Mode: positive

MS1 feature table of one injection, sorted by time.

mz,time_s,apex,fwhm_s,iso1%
702.528,849,1.0e2,5,-
448.385,849,5.3e1,13,-
478.429,850,6.3e1,10,-
154.972,850,4.4e1,12,-
394.342,850,4.1e1,6,-
453.405,850,4.0e1,10,-
149.955,850,3.8e1,4,-
562.512,850,3.8e1,6,-
536.509,851,4.3e1,7,-
424.378,852,8.7e1,17,-
408.356,852,6.3e1,8,38
527.425,852,5.4e1,6,-
158.966,852,4.9e1,25,-
678.239,852,4.2e1,12,46
377.327,852,3.7e1,5,-
578.559,852,3.6e1,3,-
443.334,852,3.5e1,6,-
570.451,852,1.5e2,51,-
438.389,852,1.1e2,26,-
482.403,852,1.0e2,10,-
522.482,852,4.9e1,5,-
335.275,852,4.6e1,15,-
492.445,852,3.7e1,3,-
574.522,852,3.5e1,13,54
661.214,853,1.0e2,13,52
508.476,853,5.0e1,3,-
439.401,853,4.8e1,6,-
562.522,853,4.7e1,5,-
703.527,853,4.5e1,3,54
548.511,853,3.6e1,8,-
538.520,853,3.4e1,10,-
466.432,853,7.0e1,5,-
490.428,853,4.7e1,5,-
428.416,853,3.4e1,5,-
615.477,854,6.9e1,42,-
659.505,854,6.0e1,15,-
564.534,854,5.0e1,6,-
534.490,854,4.9e1,5,-
454.362,854,4.2e1,5,-
494.459,854,4.1e1,9,-
437.383,854,3.6e1,7,-
377.323,854,3.4e1,12,-
576.529,854,4.4e1,5,-
149.958,854,4.1e1,18,-
506.462,854,3.8e1,3,-
566.546,854,3.6e1,4,-
546.489,854,3.5e1,12,-
356.389,855,6.2e1,10,-
615.466,855,7.0e1,7,-
527.433,855,4.5e1,4,-
520.474,856,5.1e1,13,-
412.388,856,4.6e1,18,36
479.438,856,3.9e1,3,-
518.462,856,3.6e1,7,-
182.966,856,1.3e2,46,18
498.396,856,5.7e1,13,-
468.374,856,4.2e1,5,-
504.444,856,3.9e1,7,-
526.424,857,1.3e2,33,38
484.381,857,9.0e1,36,-
424.376,857,7.5e1,4,-
540.441,857,5.2e1,8,-
426.402,857,5.7e1,8,-
428.422,857,4.4e1,5,-
560.505,857,3.7e1,6,-
186.984,858,7.7e1,5,-
571.458,858,6.4e1,13,-
616.452,858,5.4e1,11,-
453.407,858,5.1e1,4,-
584.462,858,4.9e1,3,-
366.321,858,4.7e1,5,-
379.307,858,3.6e1,9,-
153.963,858,3.4e1,5,-
450.403,858,9.5e1,14,-
410.354,858,8.3e1,24,-
572.435,858,4.7e1,5,-
485.376,858,3.9e1,5,-
590.547,858,3.9e1,11,-
580.572,858,3.7e1,4,-
494.465,859,5.0e1,6,-
335.277,859,4.9e1,6,-
508.479,859,4.6e1,3,-
223.992,860,9.0e1,9,-
141.985,860,7.4e1,11,-
522.496,860,5.0e1,6,-
409.366,860,3.4e1,6,-
576.541,860,4.8e1,7,-
506.458,860,4.4e1,8,-
496.433,861,8.3e1,4,-
476.416,861,6.7e1,14,-
530.458,861,4.5e1,4,-
497.409,861,3.7e1,8,-
529.416,861,3.5e1,5,-
186.981,861,8.6e1,46,-
424.380,861,7.8e1,10,-
594.583,861,3.9e1,11,-
468.442,862,5.5e1,6,-
560.511,862,4.6e1,5,-
141.962,862,4.2e1,4,-
394.350,862,3.7e1,4,-
448.386,862,5.0e1,7,-
396.340,862,4.5e1,7,-
620.605,862,3.6e1,11,-
532.463,863,4.5e1,4,-
562.526,863,4.4e1,10,-
421.348,863,5.4e1,23,-
588.528,863,4.2e1,4,-
437.383,863,3.7e1,14,-
558.481,863,3.5e1,4,-
450.400,864,8.5e1,7,-
422.369,864,5.7e1,16,-
510.495,864,4.2e1,5,-
495.458,864,3.5e1,16,-
182.964,864,1.2e2,5,-
508.474,864,6.0e1,6,-
498.390,864,5.9e1,9,-
540.437,864,5.3e1,10,-
594.578,864,3.8e1,5,-
516.451,864,3.7e1,5,-
672.506,864,3.5e1,5,-
438.393,865,1.4e2,35,-
394.342,865,3.8e1,4,-
141.959,865,3.7e1,8,-
377.322,865,3.5e1,9,-
482.416,865,1.2e2,3,-
453.413,865,5.5e1,16,-
552.540,865,5.4e1,13,-
655.263,865,4.4e1,7,53
551.527,865,4.1e1,14,-
507.456,865,4.0e1,7,-
602.560,865,3.4e1,5,-
466.433,866,1.1e2,7,-
144.986,866,4.5e1,45,-
558.489,866,3.7e1,3,-
478.432,866,1.0e2,12,-
604.569,866,4.6e1,4,-
443.327,866,3.5e1,2,-
526.428,867,1.2e2,25,-
528.412,867,1.0e2,35,-
590.556,867,5.2e1,6,-
522.496,867,6.9e1,5,-
243.885,867,5.8e1,14,-
411.352,867,3.5e1,8,-
540.547,867,3.5e1,4,-
622.615,867,3.5e1,7,-
408.356,868,8.2e1,6,-
141.986,868,7.0e1,10,-
142.993,868,4.1e1,40,-
632.596,868,3.5e1,15,-
527.435,868,5.4e1,11,-
493.451,868,4.3e1,8,-
507.467,868,3.7e1,5,-
454.368,869,6.4e1,5,-
538.524,869,5.7e1,14,-
510.487,869,5.5e1,8,-
590.545,869,4.9e1,3,-
456.445,869,4.4e1,4,-
477.415,869,5.2e1,12,-
440.353,870,6.1e1,5,-
536.508,870,6.1e1,8,-
460.387,870,5.6e1,14,40
448.391,870,4.9e1,6,-
149.025,870,3.5e1,8,-
241.885,870,3.4e1,14,-
494.460,870,7.5e1,12,-
488.415,870,6.4e1,9,-
487.365,870,4.3e1,5,-
563.517,870,3.4e1,10,-
469.441,871,4.5e1,6,-
394.347,871,4.4e1,12,-
450.406,871,8.9e1,8,-
562.525,871,6.3e1,9,-
474.402,871,5.0e1,21,-
165.989,871,3.8e1,14,-
409.357,871,3.5e1,14,-
460.377,871,3.4e1,4,-
410.350,872,8.3e1,4,-
672.504,872,3.7e1,5,-
443.333,872,3.9e1,7,-
522.489,873,7.0e1,5,-
512.409,873,6.4e1,7,-
566.547,873,5.8e1,4,-
546.491,873,5.7e1,14,50
560.505,873,5.5e1,6,-
746.546,873,5.3e1,4,-
367.186,873,4.4e1,9,-
602.553,873,4.3e1,9,-
335.274,873,4.3e1,10,-
426.406,873,7.1e1,19,-
453.420,873,6.2e1,6,-
412.385,873,4.3e1,9,-
659.504,873,3.9e1,3,-
535.489,873,3.6e1,4,-
614.482,874,1.2e2,9,-
454.430,874,1.1e2,5,-
410.357,874,8.8e1,13,-
451.399,874,4.8e1,25,-
145.956,874,4.3e1,5,-
490.429,874,9.3e1,13,-
554.560,874,4.1e1,11,-
423.354,875,4.8e1,10,-
439.401,875,4.4e1,5,-
484.381,875,9.5e1,19,45
620.596,875,4.7e1,9,-
486.402,875,4.4e1,7,-
437.374,875,4.1e1,5,-
380.328,875,3.9e1,3,-
582.569,875,3.8e1,6,-
475.400,875,3.5e1,15,-
520.472,876,8.3e1,11,-
556.447,876,5.5e1,11,-
600.491,876,5.2e1,4,-
746.557,876,4.7e1,5,-
634.605,876,4.4e1,10,-
425.383,876,4.1e1,6,-
434.372,876,3.8e1,15,-
571.458,876,6.1e1,16,-
481.443,876,4.9e1,6,-
563.523,876,3.7e1,8,-
632.603,876,3.6e1,4,-
703.523,876,3.4e1,4,-
450.402,877,1.0e2,7,-
284.912,877,5.5e1,23,-
443.325,877,3.6e1,8,-
524.499,877,7.2e1,4,-
141.988,877,7.0e1,4,-
396.336,877,5.9e1,14,-
366.319,877,5.7e1,10,-
608.602,877,4.6e1,8,-
448.384,877,4.4e1,5,-
553.547,877,4.2e1,12,-
461.376,877,3.5e1,6,-
528.415,878,9.4e1,8,54
440.346,878,7.3e1,11,-
514.444,878,4.4e1,4,-
660.621,878,3.7e1,5,-
616.450,878,3.6e1,7,-
576.537,878,6.9e1,6,-
702.530,878,6.4e1,5,-
516.449,878,6.2e1,8,-
527.428,878,5.4e1,3,-
379.304,878,3.7e1,3,-
632.585,878,3.7e1,7,-
158.965,878,3.7e1,9,-
658.494,879,8.1e1,5,-
451.400,879,5.8e1,3,-
256.265,879,9.7e1,13,-
462.404,879,7.3e1,18,-
505.454,879,5.2e1,14,-
441.416,879,5.1e1,5,-
463.403,879,4.3e1,17,-
790.568,879,4.1e1,12,-
483.385,879,3.5e1,4,-
528.427,880,1.0e2,4,43
498.395,880,7.1e1,9,-
477.422,880,6.9e1,8,-
469.451,880,5.5e1,3,-
563.514,880,5.4e1,3,-
448.391,880,5.1e1,4,-
535.501,880,4.3e1,6,-
450.405,880,9.7e1,7,-
507.465,880,5.9e1,7,-
496.476,881,7.5e1,8,-
702.522,881,6.8e1,13,-
546.487,881,6.6e1,3,-
455.431,881,5.9e1,5,-
512.503,881,5.2e1,4,-
489.419,881,4.3e1,5,-
593.566,881,4.2e1,8,-
394.340,881,3.7e1,17,-
659.498,881,3.6e1,2,-
621.606,881,3.5e1,14,-
582.588,881,3.5e1,3,-
637.292,881,1.2e2,7,-
540.439,881,7.2e1,12,-
243.885,881,7.1e1,9,-
516.440,881,6.6e1,3,-
602.544,881,5.4e1,5,-
427.392,881,3.5e1,3,-
141.959,881,3.5e1,8,-
578.550,882,8.0e1,25,-
465.406,882,7.1e1,3,-
474.404,882,5.4e1,10,-
600.531,882,4.6e1,6,-
421.352,882,4.6e1,4,-
526.529,882,4.2e1,5,-
500.413,882,4.2e1,7,-
409.351,882,3.6e1,6,-
513.410,882,3.5e1,4,-
556.441,882,6.0e1,5,-
483.470,882,5.0e1,5,-
335.276,882,4.4e1,7,-
548.503,883,7.9e1,6,51
453.414,883,6.8e1,5,-
463.396,883,4.4e1,4,-
591.548,883,4.3e1,9,-
472.378,883,3.4e1,6,-
614.492,883,1.1e2,4,-
578.559,883,6.6e1,6,-
628.507,883,5.8e1,8,-
746.549,883,5.5e1,8,-
622.606,883,5.0e1,7,-
589.537,883,4.6e1,11,-
486.396,883,4.1e1,4,-
605.562,883,3.8e1,4,-
401.280,883,3.6e1,8,-
438.396,884,1.3e2,4,39
182.963,884,1.1e2,5,-
495.473,884,6.8e1,4,-
459.351,884,3.6e1,6,-
286.907,884,3.4e1,9,-
493.454,884,8.0e1,5,-
566.554,884,7.3e1,10,-
512.412,884,6.3e1,6,-
523.491,884,6.1e1,13,-
558.490,884,4.5e1,3,-
512.513,884,4.3e1,4,-
587.500,884,4.0e1,4,-
703.513,884,3.9e1,8,-
525.515,884,3.8e1,4,-
441.424,884,3.8e1,5,-
597.476,884,3.6e1,6,-
414.403,884,3.5e1,7,-
469.455,885,6.8e1,4,-
411.360,885,4.2e1,4,-
543.458,885,3.9e1,3,-
636.632,885,3.8e1,5,-
446.362,885,3.7e1,8,-
379.302,885,3.5e1,4,-
223.990,885,9.6e1,96,-
548.513,885,8.4e1,4,-
703.533,885,3.8e1,10,-
544.481,886,6.1e1,4,-
479.437,886,8.2e1,25,-
453.412,886,7.7e1,5,-
498.496,886,4.4e1,5,-
503.434,886,4.4e1,11,-
608.593,887,5.9e1,9,-
514.426,887,5.4e1,4,-
553.543,887,4.5e1,4,-
512.404,888,6.2e1,7,-
454.362,888,6.0e1,6,-
563.526,888,4.6e1,6,-
605.574,888,4.1e1,5,-
149.026,888,3.9e1,9,-
475.397,888,3.8e1,8,-
395.343,888,3.5e1,5,-
527.423,888,5.2e1,7,-
563.515,888,5.2e1,7,-
401.283,888,4.5e1,6,-
513.411,888,4.5e1,7,-
550.520,889,1.0e2,13,-
488.416,889,7.8e1,15,-
526.529,889,6.6e1,8,-
448.386,889,6.0e1,7,-
394.340,889,4.7e1,7,-
656.593,889,3.6e1,15,-
454.433,889,1.5e2,17,-
564.538,889,1.1e2,17,45
551.522,889,6.5e1,11,-
422.364,889,6.0e1,7,-
622.607,889,6.0e1,6,-
632.604,889,4.9e1,8,-
487.365,889,4.3e1,5,-
435.361,889,3.7e1,5,-
493.449,890,1.0e2,15,-
580.560,890,8.8e1,13,-
533.480,890,6.0e1,10,-
646.614,890,4.7e1,5,-
142.993,890,4.1e1,14,-
223.988,890,1.0e2,5,-
441.410,890,6.0e1,3,-
437.375,890,5.5e1,6,-
427.395,890,4.5e1,2,-
380.327,890,4.4e1,4,-
543.438,890,4.2e1,4,-
617.571,890,4.0e1,4,-
581.573,890,3.9e1,4,-
499.388,890,3.6e1,3,-
604.565,891,7.6e1,18,-
558.491,891,7.5e1,4,-
608.588,891,7.3e1,3,-
600.527,891,5.9e1,5,-
572.422,891,5.2e1,4,-
616.579,891,4.5e1,4,-
561.502,891,4.2e1,17,-
421.353,891,3.9e1,4,-
617.436,891,3.4e1,5,-
270.279,891,1.4e2,11,-
570.457,891,1.2e2,12,-
412.382,891,4.6e1,7,-
591.560,891,4.6e1,4,-
401.289,891,3.9e1,4,-
541.438,891,3.4e1,6,-
450.406,892,1.0e2,5,-
465.407,892,9.0e1,9,-
519.467,892,6.8e1,17,-
396.339,892,6.7e1,16,-
460.380,892,4.3e1,4,-
501.412,892,4.2e1,8,-
